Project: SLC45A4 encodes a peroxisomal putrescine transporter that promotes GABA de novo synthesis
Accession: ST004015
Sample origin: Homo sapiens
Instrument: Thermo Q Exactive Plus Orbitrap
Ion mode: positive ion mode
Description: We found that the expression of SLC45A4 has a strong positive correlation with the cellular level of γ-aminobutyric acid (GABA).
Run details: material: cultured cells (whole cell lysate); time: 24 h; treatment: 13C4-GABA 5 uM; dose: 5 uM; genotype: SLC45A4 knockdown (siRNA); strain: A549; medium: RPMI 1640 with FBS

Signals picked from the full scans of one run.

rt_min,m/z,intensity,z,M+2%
1.39,286.948,5.0e4,-,-
1.39,281.165,5.0e4,-,-
1.39,391.777,1.1e5,-,-
1.39,371.264,7.3e4,-,-
1.39,524.334,6.5e4,-,-
1.39,263.031,5.5e4,-,-
1.40,304.007,2.0e5,-,-
1.40,244.263,5.8e4,-,-
1.40,496.339,6.7e4,-,-
1.40,252.188,4.4e4,-,-
1.40,240.027,4.2e4,-,-
1.41,230.247,1.0e5,-,-
1.41,226.047,5.1e4,-,-
1.41,184.024,4.9e4,-,-
1.41,288.944,4.5e4,-,-
1.41,80.989,4.4e4,-,-
1.41,200.237,3.9e4,-,-
1.42,183.024,2.2e5,-,-
1.42,478.323,1.4e5,-,-
1.42,241.973,1.0e5,-,-
1.42,196.126,8.2e4,-,-
1.42,464.307,5.7e4,-,-
1.42,438.942,5.0e4,-,-
1.43,154.645,2.7e5,2,-
1.43,284.206,7.4e4,-,-
1.43,130.123,5.6e4,-,-
1.43,356.989,4.5e4,-,-
1.43,169.133,3.7e4,-,-
1.43,105.043,1.5e5,-,-
1.43,281.951,1.3e5,-,-
1.43,362.956,7.4e4,-,-
1.43,194.146,4.2e4,-,-
1.43,190.050,3.9e4,-,-
1.44,195.624,2.8e5,-,-
1.44,255.980,1.5e5,-,-
1.44,211.012,1.3e5,-,-
1.44,455.979,1.2e5,-,-
1.44,196.952,9.4e4,-,-
1.44,155.643,7.4e4,-,-
1.44,266.172,5.9e4,-,-
1.44,315.963,5.3e4,-,-
1.44,322.196,5.1e4,-,-
1.44,195.031,4.7e4,-,-
1.44,78.956,4.1e4,-,-
1.44,200.128,4.0e4,-,-
1.44,175.180,3.4e4,-,-
1.44,143.995,2.6e5,-,-
1.44,496.956,2.6e5,-,-
1.44,154.005,1.9e5,-,-
1.44,112.112,1.8e5,-,-
1.44,239.665,1.7e5,-,-
1.44,91.441,9.9e4,-,-
1.44,232.657,8.9e4,-,-
1.44,167.670,8.1e4,-,-
1.44,196.619,6.5e4,-,-
1.44,195.044,5.8e4,-,-
1.44,106.997,5.7e4,-,-
1.44,300.201,5.5e4,-,-
1.44,264.977,5.2e4,-,-
1.44,137.130,4.9e4,-,-
1.44,302.243,4.7e4,-,-
1.45,107.120,2.8e5,-,-
1.45,256.964,2.4e5,-,-
1.45,112.979,1.1e5,-,-
1.45,141.998,8.2e4,-,-
1.45,301.983,7.0e4,-,-
1.45,178.122,6.8e4,-,-
1.45,449.336,5.0e4,-,-
1.45,90.977,4.7e4,-,-
1.45,189.052,4.0e4,-,-
1.45,299.970,1.5e5,-,-
1.45,578.958,9.7e4,-,-
1.45,584.975,9.4e4,-,-
1.45,92.071,9.2e4,-,-
1.45,210.956,7.3e4,-,-
1.45,292.959,5.6e4,-,-
1.45,245.135,5.1e4,-,-
1.45,397.966,4.3e4,-,-
1.45,155.154,4.1e4,-,-
1.45,442.961,3.7e4,-,-
1.45,165.112,3.6e4,-,-
1.45,225.029,3.5e4,-,-
1.45,168.102,3.3e4,-,-
1.46,322.989,2.4e5,-,-
1.46,392.347,2.4e5,-,-
1.46,157.083,1.6e5,-,-
1.46,160.181,1.2e5,-,-
1.46,168.946,9.3e4,-,-
1.46,261.130,8.7e4,-,-
1.46,542.965,5.3e4,-,-
1.46,388.253,4.4e4,-,-
1.46,450.948,4.2e4,-,-
1.46,204.220,4.1e4,-,-
1.46,115.117,2.4e5,-,-
1.46,166.054,2.2e5,-,-
1.46,225.997,2.1e5,-,-
1.46,364.016,1.9e5,-,-
1.46,266.974,1.4e5,-,-
1.46,139.018,1.3e5,-,-
1.46,340.996,1.2e5,-,-
1.46,245.042,1.1e5,-,-
1.46,147.162,1.0e5,-,-
1.46,129.649,9.7e4,-,-
1.46,486.995,9.4e4,-,-
1.46,239.148,7.9e4,-,-
1.46,264.985,7.6e4,-,-
1.46,265.176,7.5e4,-,-
1.46,414.953,7.0e4,-,-
1.46,202.000,6.1e4,-,-
1.46,186.024,5.8e4,-,-
1.46,270.001,4.5e4,-,-
1.46,242.046,4.2e4,-,-
1.46,602.920,3.9e4,-,-
1.46,497.959,3.6e4,-,-
1.46,244.249,3.5e4,-,-
1.47,323.002,1.9e5,-,-
1.47,421.973,1.2e5,-,-
1.47,248.004,1.2e5,-,-
1.47,286.941,9.6e4,-,-
1.47,202.019,7.3e4,-,-
1.47,224.008,7.2e4,-,-
1.47,84.081,6.9e4,-,-
1.47,90.055,5.6e4,-,-
1.47,424.962,5.3e4,-,-
1.47,508.990,4.9e4,-,-
1.47,344.227,4.7e4,-,-
1.47,145.133,3.8e4,-,-
1.47,157.170,3.5e4,-,-
1.47,419.274,2.4e5,1,-
1.47,182.026,2.3e5,-,-
1.47,104.107,1.3e5,-,-
1.47,184.971,1.1e5,-,-
1.47,330.008,5.2e4,-,-
1.47,143.118,4.1e4,-,-
1.48,176.996,1.6e5,-,-
1.48,165.001,1.5e5,-,-
1.48,175.152,1.0e5,-,-
1.48,198.951,7.5e4,-,-
1.48,154.946,7.0e4,-,-
1.48,116.107,6.4e4,-,-
1.48,250.948,6.1e4,-,-
1.48,356.939,4.4e4,-,-
1.48,182.974,4.3e4,-,-
1.49,323.039,2.4e5,-,-
1.49,282.013,2.0e5,-,-
1.49,106.086,1.8e5,-,-
1.49,158.972,9.0e4,-,-
1.49,340.020,8.3e4,-,-
1.49,167.055,6.9e4,-,-
1.49,342.960,6.8e4,-,-
1.49,503.976,6.2e4,-,-
1.49,274.974,4.5e4,-,-
1.49,568.998,3.9e4,-,-
1.49,404.992,2.5e5,1,-
1.49,358.011,1.8e5,-,-
1.49,339.970,1.4e5,-,-
1.49,298.994,1.3e5,-,-
1.49,411.009,7.2e4,-,-
1.49,86.097,7.1e4,-,-
1.49,322.005,5.7e4,-,-
1.49,219.037,4.8e4,-,-
1.49,107.622,4.7e4,-,-
1.49,286.948,4.6e4,-,-
1.50,152.948,1.5e5,-,-
1.50,194.117,1.0e5,-,-
1.50,380.997,6.9e4,-,-
1.50,174.082,6.2e4,-,-
1.50,106.972,5.5e4,-,-
1.50,363.954,4.9e4,-,-
1.50,365.018,4.2e4,-,-
1.50,526.934,4.1e4,-,-
1.50,343.010,4.0e4,-,-
1.50,249.001,1.3e5,-,-
1.50,297.006,1.0e5,-,-
1.50,281.029,9.0e4,-,-
1.50,100.087,8.1e4,-,-
1.50,398.988,8.1e4,-,-
1.50,460.962,8.0e4,-,-
1.50,115.131,6.7e4,-,-
1.50,126.022,6.2e4,-,-
1.50,112.087,6.0e4,-,-
1.50,440.002,5.5e4,-,-
1.50,331.003,5.2e4,-,-
1.50,323.991,4.8e4,-,-
1.50,262.112,4.1e4,-,-
1.50,562.981,4.0e4,-,-
1.50,189.179,3.8e4,-,-
1.51,181.981,2.2e5,1,-
1.51,204.015,2.1e5,-,-
1.51,101.071,9.4e4,-,-
1.51,143.081,3.7e4,-,-
1.51,359.991,3.2e4,-,-
1.51,177.007,1.8e5,-,-
1.51,186.043,1.5e5,-,-
1.51,97.992,1.1e5,-,-
1.51,129.052,8.4e4,-,-
1.51,159.970,8.4e4,-,-
1.51,401.206,6.4e4,-,-
1.51,183.011,6.3e4,-,-
1.51,272.200,5.7e4,-,-
1.52,480.978,9.1e4,-,-
1.52,316.985,8.2e4,-,-
1.52,116.986,7.5e4,-,-
1.52,342.034,5.4e4,-,-
1.52,222.112,5.4e4,-,-
1.52,185.049,4.5e4,-,-
1.52,132.065,4.0e4,-,-
1.52,120.102,3.6e4,-,-
1.53,378.959,1.2e5,-,-
1.53,227.069,1.2e5,-,-
1.53,325.018,4.6e4,-,-
1.53,759.220,4.6e4,-,-
1.53,166.107,4.2e4,-,-
1.53,115.619,4.0e4,-,-
1.53,307.062,4.0e4,-,-
1.53,263.031,3.6e4,-,-
1.53,284.010,3.2e4,-,-
1.53,90.092,9.8e4,-,-
1.53,115.087,8.3e4,-,-
1.53,226.072,7.1e4,-,-
1.53,215.977,6.5e4,-,-
1.53,240.002,5.4e4,-,-
1.54,74.061,8.0e4,-,-
1.54,202.180,5.5e4,-,-
1.54,113.071,4.8e4,-,-
1.54,362.982,4.5e4,-,-
1.54,159.659,4.4e4,-,-
1.54,760.219,4.1e4,-,-
1.54,833.239,4.1e4,-,-
1.54,457.958,3.3e4,-,-
1.54,118.086,2.5e5,-,-
1.54,142.035,1.7e5,-,-
1.54,134.117,1.5e5,-,-
1.54,185.045,1.1e5,-,-
1.54,104.071,9.7e4,-,-
1.54,166.086,5.2e4,-,-
1.54,280.979,4.8e4,-,-
1.55,206.077,2.6e5,-,-
1.55,164.007,8.2e4,-,-
1.55,125.071,6.5e4,-,-
1.55,244.066,4.9e4,-,-
1.55,237.028,4.4e4,-,-
1.55,146.081,4.3e4,-,-
1.55,397.966,3.8e4,-,-
1.55,158.165,1.1e5,-,-
1.55,150.112,7.3e4,-,-
1.55,179.035,6.3e4,-,-
1.55,139.050,5.6e4,-,-
1.55,332.990,4.9e4,-,-
1.55,191.017,4.1e4,-,-
1.55,214.953,3.2e4,-,-
1.56,162.008,1.8e5,-,-
1.56,189.018,9.8e4,-,-
1.56,102.055,5.8e4,-,-
1.56,234.917,5.1e4,-,-
1.56,204.945,4.6e4,-,-
1.56,324.041,4.4e4,-,-
1.56,156.102,4.1e4,-,-
1.56,243.053,4.1e4,-,-
1.56,325.036,3.8e4,-,-
1.56,219.017,2.0e5,-,-
1.56,87.056,8.2e4,-,-
1.56,232.169,3.0e4,-,-
1.57,215.223,7.8e4,-,-
1.57,116.071,6.5e4,-,-
1.57,125.025,5.4e4,-,-
1.58,168.052,6.0e4,-,-
1.58,199.949,4.8e4,-,-
1.58,300.023,3.9e4,-,-
1.58,324.987,3.6e4,-,-
1.58,175.985,3.5e4,-,-
1.58,202.056,1.7e5,-,-
1.58,258.169,3.5e4,-,-
1.59,208.075,4.3e4,-,-
1.59,134.081,4.1e4,-,-
1.59,180.995,7.0e4,-,-
1.59,136.062,7.0e4,-,-
1.59,96.045,6.0e4,-,-
1.59,356.990,3.7e4,-,-
1.60,252.939,5.9e4,-,-
1.60,354.962,5.2e4,-,-
1.60,384.976,3.4e4,-,-
1.60,325.143,3.4e4,-,-
1.60,250.941,6.3e4,-,-
1.61,183.061,9.8e4,-,-
1.61,237.945,6.6e4,-,-
1.61,337.983,4.9e4,-,-
1.61,98.072,3.6e4,-,-
1.61,906.257,3.6e4,-,-
1.62,245.971,7.3e4,-,-
1.62,89.079,6.0e4,-,-
1.62,182.991,3.7e4,-,-
1.63,296.956,6.6e4,-,-
1.63,140.986,3.5e4,-,-
1.64,196.154,1.6e5,-,-
1.64,233.914,1.3e5,-,-
1.64,151.011,9.0e4,-,-
1.64,145.985,5.5e4,-,-
1.64,235.912,1.2e5,-,-
1.64,120.987,8.4e4,-,-
1.64,72.081,6.0e4,-,-
1.64,273.189,4.2e4,-,-
1.64,103.956,3.6e4,-,-
1.66,149.013,2.1e5,-,-
1.66,214.987,1.9e5,-,-
1.66,832.238,5.0e4,-,-
1.66,449.336,3.5e4,-,-
1.66,239.944,3.1e4,-,-
1.66,140.107,3.1e4,-,-
1.66,87.092,8.0e4,-,-
1.66,89.108,6.1e4,-,-
1.66,182.117,3.1e4,-,-
1.66,157.133,3.1e4,-,-
1.67,97.076,3.5e4,-,-
1.67,223.173,3.5e4,-,-
1.67,172.028,3.0e4,-,-
1.67,179.994,8.2e4,-,-
1.67,325.143,3.4e4,-,-
1.67,834.237,3.3e4,-,-
1.68,220.970,7.0e4,-,-
1.68,156.149,3.2e4,-,-
1.68,237.911,3.0e4,-,-
1.68,423.944,3.6e4,-,-
1.69,907.257,3.4e4,-,-
1.70,243.178,3.9e4,-,-
1.71,785.586,4.7e4,-,-
1.71,769.554,4.2e4,-,-
1.71,706.536,1.4e5,-,-
1.71,766.534,3.8e4,-,-
1.71,718.571,3.7e4,-,-
1.72,759.571,1.1e5,-,-
1.72,730.537,5.8e4,-,-
1.72,138.968,4.3e4,-,-
1.72,704.522,4.0e4,-,-
1.72,780.551,4.0e4,-,-
1.72,768.587,3.3e4,-,-
1.72,774.598,3.2e4,-,-
1.72,172.133,3.0e4,-,-
1.73,724.526,6.7e4,1,-
1.73,376.258,4.1e4,-,-
1.73,809.586,3.9e4,-,-
1.73,422.320,3.8e4,-,-
1.73,747.570,3.7e4,-,-
1.73,744.587,3.4e4,-,-
1.73,685.202,3.2e4,-,-
1.73,718.535,3.2e4,-,-
1.73,754.534,4.5e4,-,-
1.73,811.601,3.3e4,-,-
1.73,752.556,3.3e4,-,-
1.74,744.551,4.4e4,-,-
1.75,286.248,3.0e4,-,-
1.76,239.018,3.6e4,-,-
1.77,201.002,4.1e4,-,-
1.78,445.383,3.0e4,-,-
1.79,223.096,3.5e4,-,-
1.80,287.220,3.5e4,-,-
1.80,238.937,4.3e4,-,-
1.80,907.257,3.2e4,-,-
1.82,197.960,4.2e4,-,-
1.82,320.895,3.6e4,-,-
1.83,279.919,5.7e4,-,-
1.83,591.886,3.7e4,-,-
1.83,281.164,4.8e4,-,-
1.83,834.237,3.3e4,-,-
1.84,619.881,7.4e4,-,-
1.85,200.034,4.1e4,-,-
1.85,595.931,3.2e4,-,-
1.86,572.933,1.5e5,1,-
1.86,569.936,1.4e5,1,-
1.86,553.912,4.3e4,-,-
1.86,555.888,3.7e4,-,-
1.86,347.958,5.7e4,-,-
1.86,341.941,3.3e4,-,-
1.88,578.904,2.8e5,1,-
1.88,552.909,2.7e5,-,-
1.88,535.882,1.2e5,-,-
1.88,576.909,6.8e4,-,-
1.88,382.968,3.9e4,-,-
1.88,577.871,3.6e4,-,-
1.88,247.968,3.9e4,-,-
1.90,147.993,3.2e4,-,-
1.90,419.315,8.0e4,1,-
1.90,286.948,4.0e4,-,-
1.93,189.970,5.8e4,-,-
1.93,305.948,5.0e4,-,-
1.94,265.955,1.8e5,-,-
1.94,101.108,9.7e4,-,-
1.94,105.034,9.2e4,-,-
1.95,331.002,3.2e4,-,-
1.95,213.159,4.6e4,-,-
1.95,262.113,4.3e4,-,-
1.97,250.177,3.6e4,-,-
1.98,372.319,3.1e4,-,-
1.99,266.005,3.6e4,-,-
2.00,228.159,3.3e4,-,-
2.00,312.252,3.1e4,-,-
2.00,685.202,3.1e4,-,-
2.01,162.907,8.5e4,-,-
2.01,181.133,3.8e4,-,-
2.01,309.956,3.0e4,-,-
